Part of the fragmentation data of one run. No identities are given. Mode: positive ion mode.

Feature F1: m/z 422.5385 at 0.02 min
Peak m/z  relative abundance
58.9607  14
98.9748  15
100.9932  12
131.0005  100
149.0097  79
167.0193  15
393.9665  15
413.9805  17

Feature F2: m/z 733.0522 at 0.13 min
Peak m/z  relative abundance
115.0352  21
130.9987  23
149.0098  24
167.0226  6
377.0146  36
602.0226  8
622.0289  70
623.0327  16
624.0478  5
644.0110  100
645.0114  10

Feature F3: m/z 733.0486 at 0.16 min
Peak m/z  relative abundance
115.0365  15
131.0006  18
149.0096  19
167.0206  4
377.0159  30
602.0295  6
622.0285  66
623.0334  10
641.0015  4
644.0112  100
645.0147  15

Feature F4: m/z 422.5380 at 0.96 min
Peak m/z  relative abundance
110.0680  23
130.9994  95
136.0782  25
149.0125  100
243.1119  23

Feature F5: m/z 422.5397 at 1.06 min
Peak m/z  relative abundance
112.9871  20
120.0809  23
130.0858  19
131.0008  100
149.0132  65
244.1150  21
389.1681  17

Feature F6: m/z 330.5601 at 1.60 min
Peak m/z  relative abundance
134.0587  4
144.0433  7
162.0540  100
163.0571  12
174.0213  3
184.0058  3
190.0486  9
192.0298  3
200.0020  4
202.0167  11
206.0112  12
208.0573  5
215.9964  2
218.0145  3
220.0263  8
224.0235  9
234.0045  3
236.0206  6
238.0383  8
246.0067  19
252.0201  2
254.0334  6
256.0488  3
264.0165  26
265.0212  3
282.0282  25
283.0288  3
300.0381  2

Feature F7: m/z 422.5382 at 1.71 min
Peak m/z  relative abundance
130.9996  100
149.0096  66
415.9748  11

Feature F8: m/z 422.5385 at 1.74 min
Peak m/z  relative abundance
84.0467  19
131.0008  100
149.0107  87
393.9722  25

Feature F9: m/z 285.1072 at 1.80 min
Peak m/z  relative abundance
82.0661  5
120.0811  8
131.0013  20
134.0950  100
135.0976  13
149.0134  5
151.0064  6
178.0863  12

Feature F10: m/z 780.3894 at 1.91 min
Peak m/z  relative abundance
138.0656  4
163.1229  4
225.0993  5
227.1051  7
243.1083  17
245.1151  10
304.1789  4
326.1700  6
332.1700  7
340.1619  12
341.1658  6
344.1812  14
419.2015  6
437.2139  100
438.2178  24
439.2171  4
622.0269  5
780.3911  62

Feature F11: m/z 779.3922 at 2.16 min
Peak m/z  relative abundance
120.0785  4
129.1018  5
147.1136  5
215.1328  3
243.1061  4
243.1391  4
244.1289  9
245.1133  4
249.1230  13
259.0922  7
261.1553  29
277.1173  26
278.1204  6
316.1875  3
340.1572  7
344.1795  7
357.1825  3
357.2133  5
374.2412  8
406.1606  48
407.1619  5
437.2147  37
438.2164  10
491.2587  5
503.2791  6
519.2419  4
762.3802  4
779.3957  100

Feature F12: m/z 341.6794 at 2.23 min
Peak m/z  relative abundance
86.0961  19
102.0529  4
110.0702  100
134.0697  4
141.0648  4
141.1016  3
156.0779  4
159.0740  6
165.0762  4
166.0634  4
176.0825  3
180.0751  9
201.1227  3
207.0894  3
212.0887  4
221.1033  8
235.0839  3
246.1473  3
249.0978  7
252.1086  6
253.0932  5
261.0952  4
267.1063  5
268.1133  4
296.1371  3
306.1188  12
307.1194  3
324.1244  8

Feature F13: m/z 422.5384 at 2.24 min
Peak m/z  relative abundance
86.0952  19
98.9728  34
112.9904  34
120.0785  19
131.0004  100
136.0766  38
149.0123  47

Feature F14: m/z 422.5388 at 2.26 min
Peak m/z  relative abundance
98.9748  16
110.0698  23
131.0005  100
136.0755  35
137.0759  25
149.0116  61
180.0744  15
206.0925  16
227.1101  21
252.1086  16
285.9514  14
359.1656  29
393.9742  16

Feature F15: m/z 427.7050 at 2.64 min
Peak m/z  relative abundance
86.0952  8
120.0793  75
121.0820  11
129.1013  14
130.0848  13
136.0744  72
137.0774  8
140.0676  15
141.0655  22
143.1172  57
147.1113  28
159.0753  19
171.1116  83
187.0690  14
189.1237  8
226.1515  10
233.0931  9
235.1073  38
242.1471  19
244.1642  100
245.1670  10
263.0999  12
264.1209  9
278.1119  7
283.1425  18
341.1531  8
341.1786  10
358.2111  9

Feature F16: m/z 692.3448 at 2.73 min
Peak m/z  relative abundance
84.0434  11
101.0700  19
128.0795  10
129.0643  19
146.0907  23
175.1180  22
211.1180  14
212.1028  12
239.1118  21
240.0959  46
241.0806  12
257.1230  32
258.1077  21
274.1858  40
340.1870  11
351.1277  21
368.1550  31
369.1441  11
387.1482  13
403.2298  25
497.1999  18
613.3653  100
614.3680  32
674.8279  11
683.3405  72
683.8386  53
684.3406  30
692.3471  25

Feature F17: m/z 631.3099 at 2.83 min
Peak m/z  relative abundance
86.0948  7
114.0621  4
130.9983  12
149.0093  10
156.0750  4
167.0213  5
173.0885  6
187.1395  6
197.1266  7
212.1017  4
215.1379  8
229.1177  9
230.1362  5
241.0390  6
242.1484  5
243.1340  9
251.1196  5
253.1277  7
297.0628  78
298.0645  9
315.0737  100
316.0771  13
317.0730  5
338.0774  5
366.1740  5
414.7032  6
629.2828  26
631.3041  9

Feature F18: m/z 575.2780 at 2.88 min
Peak m/z  relative abundance
86.0961  17
120.0792  100
129.1004  17
136.0739  32
158.0908  12
183.1471  33
184.1066  17
195.0728  24
204.1332  33
219.1461  42
220.1459  14
223.1678  20
235.1687  23
247.1413  15
263.1029  13
266.1462  24
291.1334  20
302.0985  18
308.1585  37
325.1861  36
351.2012  24
356.1951  16
384.1871  26
481.2252  18
489.2419  18
520.2614  23
534.2572  16
560.2601  22

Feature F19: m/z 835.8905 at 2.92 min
Peak m/z  relative abundance
110.0692  2
130.0477  2
136.0726  5
147.0744  11
213.0837  5
227.1000  4
228.1310  2
244.1275  100
245.1310  10
252.1059  6
324.1174  6
326.1684  2
341.1426  3
358.1688  13
365.1919  3
521.2321  2
550.2719  5
651.3223  4
738.3424  3
739.3527  2
807.3661  3
808.3708  2
825.3798  5
827.3790  4
827.8806  3
828.3846  3

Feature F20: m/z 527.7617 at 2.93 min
Peak m/z  relative abundance
101.0703  4
120.0789  43
129.0990  5
136.0737  47
137.0772  6
147.1104  8
159.0730  4
160.0734  7
178.0849  20
187.0709  6
187.1059  4
213.1205  19
215.1012  7
215.1369  4
219.1486  21
223.1056  100
224.1087  11
226.1544  4
244.1632  33
245.1673  5
247.1433  8
251.1008  12
286.1391  4
315.1271  5
354.2105  4
355.1965  8
362.1696  14
443.2599  5

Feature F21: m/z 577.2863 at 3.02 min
Peak m/z  relative abundance
86.0952  15
129.1007  8
130.0847  6
136.0738  13
141.0997  11
147.1112  10
155.1160  26
183.1096  17
200.1369  100
201.0831  4
201.1390  14
215.1376  9
223.1041  8
228.1322  23
243.1318  14
248.1571  22
249.1622  4
251.1016  4
279.0956  5
288.1156  4
314.1670  5
341.2162  6
345.1745  4
363.1841  13
366.1270  6
481.2254  7
526.2488  6
534.2496  4

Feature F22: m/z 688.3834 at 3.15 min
Peak m/z  relative abundance
86.0951  6
131.1154  12
213.1213  100
214.1248  10
214.1533  6
225.1209  8
242.1484  36
243.1536  5
248.0925  5
258.1056  5
298.1371  10
301.1211  8
311.1045  6
316.1483  5
327.1303  6
329.1147  21
345.1398  5
347.1227  6
371.1897  19
424.1863  10
440.2112  11
442.1989  8
447.2406  5
458.2223  11
460.2021  6
539.2813  10
557.2927  6
688.3806  9

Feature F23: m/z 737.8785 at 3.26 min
Peak m/z  relative abundance
86.0954  21
101.0684  20
120.0778  19
136.0731  15
213.0845  19
230.1119  46
240.0975  26
242.1109  15
258.1065  100
259.1130  15
276.1542  22
313.1494  16
326.1684  16
353.1819  24
354.1659  67
371.1906  40
424.2150  26
425.2018  34
441.2071  31
442.2281  41
443.2293  14
443.7335  32
444.2353  15
512.2402  25
611.3065  17
728.8752  30
729.3732  22
737.8806  22

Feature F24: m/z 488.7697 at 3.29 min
Peak m/z  relative abundance
86.0960  33
120.0795  100
121.0826  10
129.1005  12
130.0851  9
147.1119  20
171.1109  8
197.1268  7
199.1064  36
215.1373  31
227.1011  27
233.1631  48
234.1660  7
243.1316  8
249.1212  23
258.1434  25
259.1456  5
261.1580  16
276.1540  25
277.1172  30
326.1721  6
337.1846  6
355.1954  6
373.2061  98
374.2089  22
390.2000  7
474.2548  24
475.2540  7

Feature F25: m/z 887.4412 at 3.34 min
Peak m/z  relative abundance
175.1169  20
183.1115  28
200.1384  82
228.1327  55
258.1078  55
338.1809  21
339.1656  58
354.1664  17
356.1926  47
371.1901  35
403.2291  24
425.2006  18
442.2283  26
467.2232  23
468.2085  76
485.2357  68
553.2662  18
581.2938  38
598.3168  47
652.3300  34
669.3544  56
670.3582  17
816.4234  33
861.4077  19
878.4368  31
878.9361  42
879.4388  21
887.4398  100

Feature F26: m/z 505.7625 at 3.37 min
Peak m/z  relative abundance
86.0959  2
103.0532  3
120.0795  100
121.0828  9
129.1009  4
130.0849  4
147.1115  7
171.1117  2
197.1283  2
199.1068  11
215.1376  12
227.1015  10
240.1334  2
243.1322  3
249.1217  8
258.1436  9
267.1481  17
268.1506  3
276.1543  10
277.1174  10
295.1425  4
326.1714  3
373.2071  29
374.2096  6
474.2544  8

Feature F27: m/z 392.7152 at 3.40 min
Peak m/z  relative abundance
84.0811  4
86.0946  6
110.0704  7
114.0645  4
120.0794  100
121.0835  9
129.1005  14
130.0840  10
131.0482  4
131.0829  4
137.0546  4
140.0692  4
147.1133  11
158.0808  5
166.0853  3
175.1149  5
185.0946  4
187.1141  3
187.1451  11
195.0726  4
213.0891  10
229.0914  4
231.0950  6
237.1175  4
249.1227  4
250.1205  3
294.1814  9
390.2188  4

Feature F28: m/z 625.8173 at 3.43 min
Peak m/z  relative abundance
136.0743  11
146.0585  6
159.0900  5
187.1430  3
188.0697  9
205.0954  4
215.1396  2
245.1268  3
273.1219  14
274.1251  3
301.1143  2
306.1457  3
318.1432  2
356.1612  3
393.9706  3
413.9781  3
475.9941  3
477.9874  5
478.9890  3
540.0048  10
541.0078  10
558.0184  4
559.0186  2
622.0281  50
623.0313  100
624.0341  19

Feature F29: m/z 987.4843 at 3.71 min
Peak m/z  relative abundance
86.0954  17
173.1273  65
201.1221  71
202.1255  10
229.1171  10
272.1707  100
273.1740  14
314.2072  23
330.1652  16
403.2112  43
429.2349  26
512.2706  10
513.2313  13
530.2824  16
531.2697  34
644.3225  11
646.2975  42
647.3025  12
713.3452  10
731.3579  18
759.3800  24
760.3804  11
887.4312  27
887.9257  11
888.4390  11
978.9725  23
979.4763  21
987.4830  99

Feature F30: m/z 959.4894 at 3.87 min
Peak m/z  relative abundance
70.0649  3
86.0958  5
101.0696  4
120.0796  3
185.0905  3
216.0980  8
228.1317  7
229.1185  4
234.1235  4
246.1415  11
247.1410  3
262.1147  8
295.1375  6
296.1431  3
313.1481  13
314.1520  3
333.1763  7
375.2046  6
412.2191  5
413.2000  7
430.2289  100
431.2326  19
432.2301  3
446.2417  4
543.3115  10
601.2549  3
758.4031  5
947.4250  3

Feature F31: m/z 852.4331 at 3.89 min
Peak m/z  relative abundance
70.0647  2
86.0951  6
147.0745  4
216.0957  4
217.1168  100
218.1207  10
234.1220  7
244.1281  32
245.1306  5
262.1172  9
330.1993  4
343.1977  2
375.2018  11
446.2365  3
523.7477  2
580.2896  3
601.2565  2
785.3757  3

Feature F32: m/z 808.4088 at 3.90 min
Peak m/z  relative abundance
86.0970  5
120.0773  7
187.1095  5
201.1218  13
215.0993  5
215.1359  5
219.1323  8
229.1162  22
230.1205  6
233.1626  10
247.1443  10
261.1577  9
344.1443  100
345.1432  10
362.1698  7
366.2021  6
415.2159  13
416.2197  4
443.2112  51
444.2142  8
475.2519  5
491.2086  7
562.2844  6
590.2803  19
591.2802  9
604.3018  5
675.3759  4
703.3631  10

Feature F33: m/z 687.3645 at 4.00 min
Peak m/z  relative abundance
87.0549  6
120.0770  7
184.0716  10
187.1072  5
195.0373  7
201.0958  5
212.0660  17
217.1324  6
229.0930  35
244.1637  35
245.1261  5
245.1681  11
298.1129  4
309.0807  7
323.2038  4
326.1079  8
332.1579  7
341.2169  100
342.2215  20
343.1358  11
343.2267  5
382.1778  4
440.2948  4
479.2299  4
480.2358  5
564.3140  5
592.3092  9
679.3613  4

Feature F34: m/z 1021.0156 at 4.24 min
Peak m/z  relative abundance
159.0899  21
233.1279  14
252.1335  4
261.1220  21
289.1203  8
306.1440  23
323.2045  8
351.2010  29
352.2043  8
447.2021  19
448.2046  6
566.2611  64
567.2644  15
611.3190  9
700.2687  7
797.3943  5
799.3311  12
819.4008  6
912.4209  16
913.4173  5
916.4553  100
917.4598  65
918.4615  19
919.4633  5
983.4958  4
1011.4901  25
1012.4877  12
1013.4870  4

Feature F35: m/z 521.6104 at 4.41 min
Peak m/z  relative abundance
86.0958  49
110.0706  58
120.0793  100
134.0421  13
158.0914  27
175.1179  34
181.1075  27
184.0710  26
185.1639  12
209.1013  47
215.1122  16
219.1487  33
232.1399  12
247.1409  32
261.1577  15
302.1449  26
319.1727  40
324.1296  14
395.1652  21
432.2555  62
433.2571  17
449.3466  19
483.3147  14
492.1870  15
501.3284  18
510.1916  65
511.1917  19
518.4055  27

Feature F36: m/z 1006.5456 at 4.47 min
Peak m/z  relative abundance
229.1159  12
247.1422  11
344.1438  91
345.1473  17
362.1723  11
415.2178  22
429.2490  11
443.2118  100
444.2166  21
475.2523  17
512.2338  17
562.2849  17
564.3394  15
590.2803  76
591.2821  26
611.3021  22
703.3663  60
704.3709  24
758.3716  28
772.3865  30
773.3891  12
790.3985  36
791.3998  16
871.4552  57
872.4583  27
889.4658  20
890.4664  13
1006.5477  20

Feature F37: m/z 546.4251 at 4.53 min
Peak m/z  relative abundance
114.0633  4
116.0688  5
156.0755  5
173.1272  6
177.0556  4
184.0707  24
231.0942  5
262.1217  4
355.2628  8
411.2206  5
429.2297  13
447.2447  7
509.1931  4
527.1915  13
528.1995  4
543.3268  40
544.3309  28
546.4255  100

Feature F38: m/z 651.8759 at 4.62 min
Peak m/z  relative abundance
86.0962  12
120.0796  9
141.0998  8
147.1129  7
159.0937  7
169.0958  10
173.1279  100
174.1277  8
201.1220  45
229.1167  7
235.1071  10
260.1966  10
272.1727  10
282.1801  25
300.1711  12
316.1501  40
373.2824  8
388.2814  7
420.7718  12
431.1960  7
440.2650  9
468.2608  14
469.2634  5
544.2766  6
553.3491  6
559.3604  13
581.3476  9
649.3936  7

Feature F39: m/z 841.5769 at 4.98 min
Peak m/z  relative abundance
185.1268  36
215.1373  11
245.1840  18
284.1953  68
285.1980  11
296.1964  7
298.2108  16
328.2209  12
355.2687  7
381.2486  10
383.2646  24
385.2438  7
397.2790  9
431.2774  8
459.3190  7
466.2998  9
480.3164  16
484.3116  11
498.3259  11
569.4009  7
579.3850  19
580.3870  6
593.4021  8
597.3962  21
598.3985  8
611.4102  9
710.4802  9
841.5752  100

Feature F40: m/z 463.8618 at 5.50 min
Peak m/z  relative abundance
145.0968  5
147.1152  4
159.1150  4
161.1314  4
199.1478  5
213.1631  5
227.1425  5
233.1939  8
319.2438  5
337.2492  5
355.7849  7
356.2840  9
362.7937  7
368.7896  5
383.3084  4
394.3099  30
395.3129  10
408.3228  4
409.8311  100
410.3314  70
410.8335  22
411.3336  6
418.8343  25
419.3396  14
419.8364  4
425.3526  8
427.8416  10
428.3425  7

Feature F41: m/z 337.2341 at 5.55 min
Peak m/z  relative abundance
130.9999  11
149.0125  12
151.0078  13
169.0171  6
248.1596  2
335.2184  5
337.2336  100

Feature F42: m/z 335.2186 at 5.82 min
Peak m/z  relative abundance
131.0001  17
149.0123  12
151.0080  17
167.0243  7
169.0172  12
195.0970  6
263.0057  4
294.6842  6
335.2191  100

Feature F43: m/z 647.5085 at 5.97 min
Peak m/z  relative abundance
95.0840  5
109.1004  6
121.0992  3
135.1188  3
137.1310  4
147.1139  4
155.1050  3
161.1299  5
167.1077  3
209.1533  6
243.2095  7
261.2201  27
262.2245  5
279.2302  100
280.2350  21
281.2370  3
297.2421  24
298.2467  6
315.2514  3
335.2173  37
336.2254  9
357.2788  16
358.2816  6
434.2743  6
443.2790  5
452.2846  4
461.2884  4
516.2377  4

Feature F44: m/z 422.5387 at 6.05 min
Peak m/z  relative abundance
131.0011  100
149.0103  49
201.1610  18
413.9760  11

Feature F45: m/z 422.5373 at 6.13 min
Peak m/z  relative abundance
98.9740  16
131.0009  100
149.0113  35
374.1919  33

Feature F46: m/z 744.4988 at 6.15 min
Peak m/z  relative abundance
184.0723  1
467.2291  2
467.7325  1
744.4990  100

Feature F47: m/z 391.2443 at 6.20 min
Peak m/z  relative abundance
119.0835  3
333.1730  5
391.2444  100

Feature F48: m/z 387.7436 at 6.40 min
Peak m/z  relative abundance
130.9989  6
220.1339  3
248.1445  3
274.1669  5
290.6887  6
295.6804  4
304.7019  4
317.2008  20
317.7025  7
322.1967  3
331.1975  6
365.2311  5
367.1783  3
373.7473  20
374.2513  8
379.2390  3
387.7419  100

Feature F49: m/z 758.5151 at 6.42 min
Peak m/z  relative abundance
730.5231  1
758.5148  100

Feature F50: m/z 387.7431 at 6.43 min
Peak m/z  relative abundance
149.0121  6
252.1520  6
290.6878  10
317.2033  26
317.7046  15
318.2057  6
331.2038  8
338.2261  6
373.7432  19
374.2448  11
387.7449  100

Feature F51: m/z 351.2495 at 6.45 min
Peak m/z  relative abundance
130.9993  10
149.0079  5
349.2330  23
351.2485  100

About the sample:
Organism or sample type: Mus musculus
Acquired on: maXis
Study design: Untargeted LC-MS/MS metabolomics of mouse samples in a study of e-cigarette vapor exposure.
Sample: method: C18 reversed-phase UHPLC, positive mode, maXis Impact; extract: methanol
Title: SEED - - E-cig
